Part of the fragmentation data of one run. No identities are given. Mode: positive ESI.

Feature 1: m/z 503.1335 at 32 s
97.023 9
233.074 8
237.954 7
337.112 12
341.085 14
343.003 8
349.054 9
361.026 7
385.055 7
387.100 11
389.182 7
410.048 10
460.995 7
503.139 100

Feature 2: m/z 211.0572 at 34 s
81.071 8
111.011 8
126.051 13
149.057 100
151.057 7
158.985 6
168.041 7
168.974 7
189.004 7
195.089 8
198.170 8
205.034 7
207.016 7
211.058 20

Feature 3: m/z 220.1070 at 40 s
82.061 9
95.057 9
141.047 8
147.090 7
161.097 7
173.129 10
176.115 100
177.124 30
185.083 13
201.139 10
202.130 10
203.073 8
216.957 8
220.110 49

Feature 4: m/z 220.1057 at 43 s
95.054 20
105.030 8
106.026 4
132.071 6
136.923 6
141.053 6
166.016 7
175.991 4
176.117 100
177.115 9
184.923 7
185.086 10
207.019 6
220.102 21

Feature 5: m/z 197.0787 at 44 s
85.025 5
85.058 7
91.064 6
131.944 5
133.024 4
142.961 4
146.055 8
154.002 7
158.003 7
173.981 10
174.971 15
197.076 100

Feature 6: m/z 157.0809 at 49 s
97.017 6
106.997 6
115.072 8
115.962 7
133.974 15
135.948 5
135.978 7
138.027 7
140.949 6
142.983 18
143.038 6
143.977 7
146.952 6
157.082 100

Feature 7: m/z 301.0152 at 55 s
113.058 4
158.077 5
183.139 5
185.075 5
186.091 20
187.097 4
197.078 6
221.060 100
222.059 15
223.052 11
241.096 5
265.061 5
301.016 10

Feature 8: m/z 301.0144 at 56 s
186.088 9
202.109 5
204.028 6
221.059 100
222.062 39
223.055 32
279.038 4
301.016 17

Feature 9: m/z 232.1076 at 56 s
83.046 27
83.089 27
105.013 19
115.037 22
143.067 22
164.975 30
169.007 30
171.089 23
177.060 32
188.118 100
195.101 27
214.989 18
221.030 16

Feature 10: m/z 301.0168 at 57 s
185.083 5
186.086 21
204.030 7
221.057 100
222.065 20
223.052 23
301.017 12

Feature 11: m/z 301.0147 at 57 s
185.079 4
186.087 17
187.094 4
204.030 6
221.058 100
222.061 8
223.055 20
285.089 4
301.015 16

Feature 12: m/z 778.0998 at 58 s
157.080 100
157.108 7
158.085 13
159.049 6
160.090 8
193.024 7
211.099 7
357.891 10
508.941 7
551.434 10
591.987 7
633.281 9
643.992 7
690.028 7

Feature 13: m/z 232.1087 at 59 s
95.053 22
105.029 28
109.058 31
118.943 16
130.049 18
134.008 22
140.990 19
149.125 33
188.120 56
206.895 17
223.016 29
229.224 17
232.109 100

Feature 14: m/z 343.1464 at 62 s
105.026 15
154.027 6
163.072 100
164.080 8
165.080 7
172.957 8
182.080 8
195.148 7
217.075 6
227.151 7
239.044 7
267.078 7
268.963 11
296.099 7

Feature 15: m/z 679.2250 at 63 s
337.107 42
338.104 15
339.115 5
362.984 6
365.136 100
366.140 15
372.458 6
428.793 5
432.005 5
494.761 5
503.018 6
565.591 8
589.089 7
650.891 5

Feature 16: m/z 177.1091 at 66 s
85.019 4
95.081 17
97.060 19
134.022 4
140.982 5
141.088 100
142.089 7
149.011 14
153.031 6
155.027 4
157.041 5
159.102 18
166.023 5

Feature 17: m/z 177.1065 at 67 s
84.954 7
85.024 6
95.082 5
97.060 35
106.987 8
116.974 6
118.021 9
123.074 8
141.089 100
141.851 5
142.062 9
149.009 6
159.096 18

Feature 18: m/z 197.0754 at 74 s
105.032 10
111.038 6
116.997 9
134.096 7
136.086 9
150.044 13
167.044 6
174.981 7
177.946 13
179.103 8
181.075 7
190.987 7
195.073 9
197.076 100

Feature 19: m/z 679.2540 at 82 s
223.096 7
337.104 72
338.098 9
352.105 8
365.136 100
366.140 30
450.820 7
465.962 7
469.128 6
484.939 6
513.988 6
540.046 8
557.291 9
572.571 7

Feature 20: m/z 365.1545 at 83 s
97.065 76
125.031 69
165.084 55
167.061 76
207.065 62
239.152 55
244.103 100
277.066 72
283.016 66
286.970 90
329.056 55
335.979 55

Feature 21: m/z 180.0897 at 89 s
109.036 9
125.093 7
136.073 4
143.091 7
157.028 10
157.050 6
161.057 12
161.867 5
171.084 100
180.088 33

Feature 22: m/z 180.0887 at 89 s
126.054 7
126.096 7
139.949 5
143.107 4
144.106 6
157.052 5
159.078 5
162.076 5
166.057 7
171.084 100
180.089 91

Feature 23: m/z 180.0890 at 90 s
125.092 7
143.108 9
151.069 5
162.056 4
162.081 12
171.083 100
172.080 7
180.089 53

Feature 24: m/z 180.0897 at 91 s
97.095 5
133.061 5
136.067 7
143.108 15
145.014 4
153.071 7
157.970 10
159.084 6
161.057 11
162.082 20
168.088 4
171.082 100
172.086 5
180.088 63

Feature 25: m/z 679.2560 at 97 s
130.053 6
246.023 6
287.056 6
337.104 43
362.131 5
365.140 100
366.140 41
373.973 5
410.893 6
490.851 5
534.887 6
586.494 7
588.534 7
639.355 5

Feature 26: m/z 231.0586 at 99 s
107.947 77
143.100 100
160.987 74
172.908 94
195.912 52
201.042 55
204.083 68

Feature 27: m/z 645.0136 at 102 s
149.055 91
233.077 49
315.125 53
335.114 47
353.033 40
419.967 35
470.050 35
472.499 56
473.104 51
475.107 56
499.951 35
530.918 65
545.544 53
645.020 100

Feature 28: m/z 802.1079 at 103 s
181.082 100
182.089 11
183.062 9
183.096 87
259.052 8
410.253 8
460.878 7
534.836 6
640.879 6
644.020 25
661.269 6
663.027 7
664.039 7
687.984 9

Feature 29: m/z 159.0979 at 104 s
81.064 5
97.061 36
123.078 11
124.936 4
128.946 5
133.032 8
141.090 100
146.958 5
152.991 5
153.958 8
154.990 5
159.097 9

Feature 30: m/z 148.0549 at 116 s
78.035 34
86.962 39
93.065 35
105.030 100
120.943 28
125.034 65
130.085 22
133.026 39
134.032 36

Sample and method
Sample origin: Homo sapiens
Acquired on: maXis
Clinical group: healthy
Material: skin
Data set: DrugMetabolism
